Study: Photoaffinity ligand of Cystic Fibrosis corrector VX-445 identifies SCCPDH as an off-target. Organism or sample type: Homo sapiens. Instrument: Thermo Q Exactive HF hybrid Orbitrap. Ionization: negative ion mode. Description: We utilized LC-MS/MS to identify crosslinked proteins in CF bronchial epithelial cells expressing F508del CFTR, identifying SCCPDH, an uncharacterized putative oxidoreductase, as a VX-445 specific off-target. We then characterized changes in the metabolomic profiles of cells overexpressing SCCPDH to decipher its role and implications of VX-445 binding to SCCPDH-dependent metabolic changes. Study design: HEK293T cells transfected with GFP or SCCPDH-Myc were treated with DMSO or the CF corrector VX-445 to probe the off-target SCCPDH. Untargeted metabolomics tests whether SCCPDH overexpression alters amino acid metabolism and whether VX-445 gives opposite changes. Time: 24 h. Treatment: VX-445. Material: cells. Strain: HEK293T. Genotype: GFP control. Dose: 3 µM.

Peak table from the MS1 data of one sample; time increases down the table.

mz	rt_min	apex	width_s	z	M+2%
106.040	3.15	1.3e5	1	-	-
281.036	3.16	6.2e4	13	-	-
244.065	3.16	2.2e4	11	-	-
329.085	3.19	5.6e4	17	-	-
162.041	3.19	4.3e4	12	-	-
243.062	3.20	2.1e5	13	-	-
279.039	3.20	1.8e5	13	-	-
106.041	3.21	7.7e4	2	-	-
289.068	3.21	5.3e4	13	-	-
111.019	3.22	2.2e4	11	-	-
357.055	3.23	4.7e4	13	-	-
266.090	3.26	3.4e4	13	-	-
106.041	3.26	1.0e5	1	-	-
313.098	3.26	6.3e4	15	-	-
175.024	3.29	2.8e4	5	-	-
380.082	3.29	3.4e4	13	-	-
302.066	3.29	2.1e5	16	-	-
331.078	3.29	5.5e4	6	-	-
112.051	3.29	3.3e4	16	-	-
304.063	3.30	6.7e4	16	-	-
303.070	3.32	2.4e4	16	-	-
230.960	3.33	2.6e4	11	-	-
199.022	3.33	1.3e5	13	1	-
354.106	3.33	1.2e5	8	-	-
201.088	3.33	3.4e4	6	-	-
146.965	3.34	2.1e4	2	-	-
197.006	3.35	5.2e4	8	-	-
154.996	3.35	2.9e4	11	-	-
200.986	3.38	3.3e4	4	-	-
151.025	3.39	1.5e5	13	-	-
106.040	3.40	1.3e5	1	-	-
261.088	3.41	2.2e5	8	-	-
262.091	3.43	2.2e4	8	-	-
171.946	3.43	3.7e4	60	-	-
106.041	3.54	5.4e4	2	-	-
106.041	3.56	8.9e4	1	-	-
114.030	3.57	2.2e4	12	-	-
157.036	3.59	2.0e5	12	-	-
75.009	3.60	4.6e4	40	-	-
106.041	3.64	6.7e4	1	-	-
173.045	3.67	7.0e4	7	-	-
83.025	3.69	2.8e4	1	-	-
146.965	3.70	3.6e4	24	-	-
106.041	3.75	8.9e4	1	-	-
307.112	3.75	4.3e4	11	1	-
142.050	3.77	2.8e4	6	-	-
106.041	3.81	1.2e5	1	-	-
224.999	3.83	3.9e4	26	-	-
245.114	3.83	3.2e4	6	-	-
116.035	3.84	2.4e4	7	-	-
238.130	3.85	2.2e4	8	-	-
282.156	3.85	2.1e4	8	-	-
194.103	3.86	1.4e5	10	1	-
106.041	3.86	6.6e4	1	-	-
180.973	3.86	3.3e4	11	-	-
157.011	3.86	1.6e5	21	-	-
174.001	3.88	1.2e5	14	-	-
248.960	3.88	2.1e4	9	-	-
212.998	3.89	2.4e4	5	-	-
94.981	3.89	8.5e4	9	-	-
205.009	3.89	2.4e4	23	-	-
146.938	3.90	7.4e4	23	-	-
146.923	3.90	3.0e4	36	-	-
115.020	3.90	3.3e4	16	-	-
135.026	3.91	2.2e4	13	-	-
190.928	3.92	1.2e5	21	-	-
189.931	3.92	2.2e4	18	-	-
236.999	3.92	2.7e4	17	-	-
102.957	3.92	2.2e4	21	-	-
209.004	3.92	5.7e4	19	-	-
170.996	3.92	2.2e4	8	-	-
208.072	3.93	6.6e4	17	-	-
192.928	3.93	3.6e4	27	-	-
419.032	3.93	3.1e4	19	-	-
202.993	3.93	2.8e4	25	-	-
186.922	3.93	2.4e4	13	-	-
135.006	3.93	2.2e4	19	-	-
255.026	3.93	3.1e4	16	-	-
212.998	3.93	2.4e4	3	-	-
171.007	3.94	2.2e4	20	-	-
109.040	3.94	2.1e4	51	-	-
335.013	3.94	2.8e4	20	-	-
230.989	3.94	2.1e4	11	-	-
215.023	3.95	1.2e5	11	-	-
127.000	3.95	3.9e4	15	-	-
104.995	3.95	2.2e4	9	-	-
259.001	3.96	7.5e4	24	-	-
337.029	3.96	3.9e4	18	-	-
142.992	3.96	2.8e4	20	-	-
216.993	3.96	2.3e4	18	-	-
134.864	3.96	1.6e5	19	-	-
134.865	3.96	1.2e5	17	-	-
136.862	3.96	1.0e5	16	-	-
291.007	3.96	7.9e4	19	-	-
241.010	3.96	7.0e4	18	-	-
152.996	3.96	5.8e4	19	-	-
144.041	3.96	5.6e4	17	-	-
128.996	3.96	4.4e4	12	-	-
223.020	3.96	3.9e4	16	-	-
154.992	3.96	3.4e4	17	-	-
